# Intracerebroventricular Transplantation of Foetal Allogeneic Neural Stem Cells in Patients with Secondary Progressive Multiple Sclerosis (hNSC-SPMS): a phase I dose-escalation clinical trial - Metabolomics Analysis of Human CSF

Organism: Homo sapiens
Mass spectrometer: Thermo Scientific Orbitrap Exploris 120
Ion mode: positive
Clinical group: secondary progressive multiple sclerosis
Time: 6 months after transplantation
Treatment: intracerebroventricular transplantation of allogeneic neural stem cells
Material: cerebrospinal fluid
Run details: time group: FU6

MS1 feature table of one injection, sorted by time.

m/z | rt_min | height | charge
584.2050 | 4.27 | 6.8e4 | -
67.9959 | 4.27 | 6.3e4 | -
95.0441 | 4.27 | 5.8e4 | -
101.0117 | 4.28 | 7.6e4 | -
92.5036 | 4.28 | 5.3e4 | -
112.5196 | 4.28 | 1.8e5 | -
375.0952 | 4.28 | 4.9e4 | -
123.0554 | 4.28 | 4.8e4 | -
249.5929 | 4.28 | 7.1e4 | -
657.2273 | 4.28 | 5.3e4 | -
704.2120 | 4.28 | 5.1e4 | -
101.0199 | 4.28 | 4.9e4 | -
113.0711 | 4.29 | 4.4e4 | -
90.5071 | 4.29 | 6.9e5 | -
139.0410 | 4.29 | 5.1e4 | -
98.5242 | 4.29 | 4.5e4 | -
313.2374 | 4.30 | 6.2e4 | -
83.0856 | 4.30 | 5.5e4 | -
596.1556 | 4.31 | 4.5e4 | -
90.5075 | 4.31 | 5.4e5 | -
115.0755 | 4.31 | 5.2e4 | -
183.9822 | 4.32 | 4.4e4 | -
118.0864 | 4.32 | 7.4e5 | -
271.9166 | 4.32 | 5.4e4 | -
329.2688 | 4.32 | 4.9e4 | -
115.9642 | 4.33 | 3.5e5 | -
98.0137 | 4.33 | 3.3e5 | -
156.9906 | 4.33 | 2.8e5 | -
94.5461 | 4.33 | 6.1e4 | -
236.9387 | 4.33 | 4.5e4 | -
334.0463 | 4.33 | 5.4e4 | -
153.0910 | 4.33 | 5.5e4 | -
141.0911 | 4.33 | 4.6e4 | -
112.5198 | 4.34 | 1.2e5 | -
359.0286 | 4.34 | 6.0e4 | -
94.5025 | 4.34 | 5.4e4 | -
259.5286 | 4.34 | 4.5e4 | -
113.0294 | 4.35 | 1.0e5 | -
98.5221 | 4.35 | 4.6e4 | -
181.9958 | 4.35 | 8.3e4 | -
201.1121 | 4.35 | 5.5e4 | -
357.0671 | 4.35 | 5.2e4 | -
114.0915 | 4.35 | 4.6e4 | -
115.0504 | 4.35 | 4.5e4 | -
300.5553 | 4.36 | 5.6e4 | 2
127.0755 | 4.36 | 5.3e4 | -
221.0346 | 4.36 | 4.5e4 | -
113.0295 | 4.37 | 8.8e4 | -
354.9321 | 4.37 | 5.1e4 | -
120.5257 | 4.37 | 6.1e4 | -
98.0141 | 4.38 | 2.4e5 | -
91.0087 | 4.38 | 4.8e4 | -
95.0858 | 4.38 | 5.8e4 | -
100.1123 | 4.38 | 4.6e4 | -
95.5019 | 4.38 | 5.0e4 | -
370.3551 | 4.39 | 4.7e4 | -
165.9941 | 4.40 | 5.2e4 | -
375.0951 | 4.41 | 4.8e4 | -
283.2268 | 4.41 | 4.6e4 | -
225.1849 | 4.41 | 4.5e4 | -
78.5003 | 4.41 | 5.6e4 | -
109.5155 | 4.41 | 4.9e4 | -
90.5071 | 4.42 | 5.7e5 | -
486.1131 | 4.42 | 5.2e4 | -
114.0167 | 4.42 | 5.1e4 | -
115.0172 | 4.42 | 4.9e4 | -
221.0346 | 4.42 | 4.9e4 | -
152.0706 | 4.42 | 5.6e4 | -
68.9935 | 4.43 | 7.3e5 | -
67.9959 | 4.44 | 4.7e4 | -
101.0117 | 4.45 | 1.0e5 | -
333.2907 | 4.45 | 5.0e4 | -
297.0368 | 4.45 | 4.8e4 | -
112.5196 | 4.46 | 8.5e4 | -
170.1176 | 4.46 | 5.3e4 | -
315.0930 | 4.46 | 4.4e4 | -
181.9956 | 4.46 | 5.1e4 | -
127.9795 | 4.46 | 4.8e4 | -
221.0346 | 4.46 | 4.4e4 | -
87.0442 | 4.47 | 4.5e4 | -
370.3551 | 4.47 | 4.4e4 | -
90.5071 | 4.47 | 5.4e5 | -
115.9642 | 4.47 | 2.8e5 | -
109.5155 | 4.48 | 5.3e4 | -
107.0199 | 4.48 | 2.3e5 | -
243.1591 | 4.49 | 4.6e4 | -
241.8839 | 4.49 | 5.5e4 | -
154.0863 | 4.49 | 4.9e4 | -
584.2052 | 4.49 | 4.8e4 | -
87.5057 | 4.49 | 4.3e4 | -
90.5071 | 4.50 | 5.4e5 | -
119.0295 | 4.50 | 1.2e5 | -
149.9561 | 4.50 | 4.8e4 | -
115.9642 | 4.51 | 2.3e5 | -
90.5070 | 4.52 | 4.8e5 | -
411.0939 | 4.52 | 4.9e4 | -
165.9829 | 4.52 | 4.4e4 | -
127.9795 | 4.52 | 4.3e4 | -
87.5056 | 4.52 | 4.9e4 | -
191.0012 | 4.53 | 4.8e4 | -
173.9848 | 4.53 | 4.7e4 | -
343.2480 | 4.53 | 4.4e4 | -
90.5071 | 4.53 | 4.8e5 | -
119.0294 | 4.54 | 1.4e5 | -
181.9959 | 4.54 | 7.4e4 | -
227.2006 | 4.54 | 4.7e4 | -
140.0706 | 4.54 | 4.4e4 | -
98.0160 | 4.54 | 9.5e4 | -
112.5198 | 4.56 | 9.0e4 | -
113.0295 | 4.56 | 5.9e4 | -
282.2509 | 4.56 | 4.6e4 | -
115.9642 | 4.56 | 2.2e5 | -
249.5929 | 4.56 | 5.4e4 | -
119.0294 | 4.56 | 1.2e5 | -
431.0682 | 4.57 | 4.7e4 | -
95.0857 | 4.57 | 4.6e4 | -
98.0162 | 4.58 | 1.0e5 | -
610.1847 | 4.58 | 4.9e4 | -
115.0173 | 4.59 | 4.7e4 | -
119.0294 | 4.60 | 1.0e5 | -
101.0118 | 4.60 | 8.4e4 | -
120.5257 | 4.60 | 4.8e4 | -
99.5152 | 4.61 | 6.1e4 | -
156.1019 | 4.61 | 4.4e4 | -
184.9609 | 4.61 | 4.6e4 | -
141.0547 | 4.61 | 4.4e4 | -
90.5071 | 4.63 | 5.1e5 | -
170.0812 | 4.63 | 4.9e4 | -
219.2107 | 4.63 | 4.8e4 | -
68.9935 | 4.64 | 5.9e5 | -
119.0293 | 4.64 | 1.0e5 | -
78.5000 | 4.64 | 5.0e4 | -
90.5072 | 4.65 | 3.9e5 | -
255.1955 | 4.65 | 4.8e4 | -
115.9642 | 4.65 | 2.2e5 | -
107.0199 | 4.65 | 2.0e5 | -
119.0295 | 4.65 | 9.8e4 | -
99.5143 | 4.65 | 9.5e4 | -
71.0290 | 4.65 | 5.4e4 | -
112.5198 | 4.66 | 6.3e4 | -
169.1223 | 4.66 | 4.8e4 | -
87.5055 | 4.67 | 4.8e4 | -
98.0162 | 4.68 | 8.0e4 | -
90.5071 | 4.68 | 4.8e5 | -
109.5242 | 4.68 | 5.5e4 | -
115.0173 | 4.68 | 4.4e4 | -
119.0295 | 4.69 | 1.1e5 | -
282.2509 | 4.69 | 4.7e4 | -
68.9935 | 4.70 | 4.9e5 | -
329.2688 | 4.71 | 4.9e4 | -
537.1668 | 4.72 | 4.8e4 | -
115.9642 | 4.73 | 1.8e5 | -
143.9590 | 4.73 | 8.2e4 | -
87.5050 | 4.73 | 6.1e4 | -
197.1536 | 4.73 | 4.6e4 | -
704.2123 | 4.74 | 4.6e4 | -
98.0160 | 4.74 | 9.3e4 | -
112.5196 | 4.74 | 5.1e4 | -
111.0442 | 4.75 | 5.6e4 | -
113.0295 | 4.76 | 4.9e4 | -
90.5071 | 4.76 | 4.2e5 | -
87.5057 | 4.77 | 6.8e4 | -
181.9958 | 4.77 | 5.4e4 | -
282.2509 | 4.77 | 4.5e4 | -
102.5088 | 4.78 | 5.4e4 | -
115.9642 | 4.80 | 2.2e5 | -
119.0294 | 4.80 | 9.9e4 | -
141.9950 | 4.80 | 4.5e4 | -
112.5197 | 4.82 | 6.0e4 | -
141.0547 | 4.82 | 5.0e4 | -
145.9855 | 4.83 | 5.2e4 | -
171.1015 | 4.84 | 4.6e4 | -
184.9609 | 4.84 | 4.4e4 | -
119.0294 | 4.85 | 9.4e4 | -
657.2274 | 4.86 | 4.7e4 | -
87.5047 | 4.86 | 4.6e4 | -
227.2006 | 4.87 | 4.8e4 | -
333.5474 | 4.87 | 4.6e4 | -
119.0292 | 4.87 | 6.5e4 | -
71.0291 | 4.88 | 6.2e4 | -
119.0294 | 4.89 | 8.3e4 | -
112.5193 | 4.90 | 4.7e4 | -
101.0600 | 4.90 | 5.9e4 | -
98.0161 | 4.91 | 7.9e4 | -
69.0698 | 4.92 | 6.2e4 | -
90.5071 | 4.92 | 4.2e5 | -
98.0162 | 4.93 | 6.1e4 | -
99.5141 | 4.96 | 8.6e4 | -
98.0159 | 4.98 | 6.9e4 | -
298.0861 | 4.98 | 4.7e4 | -
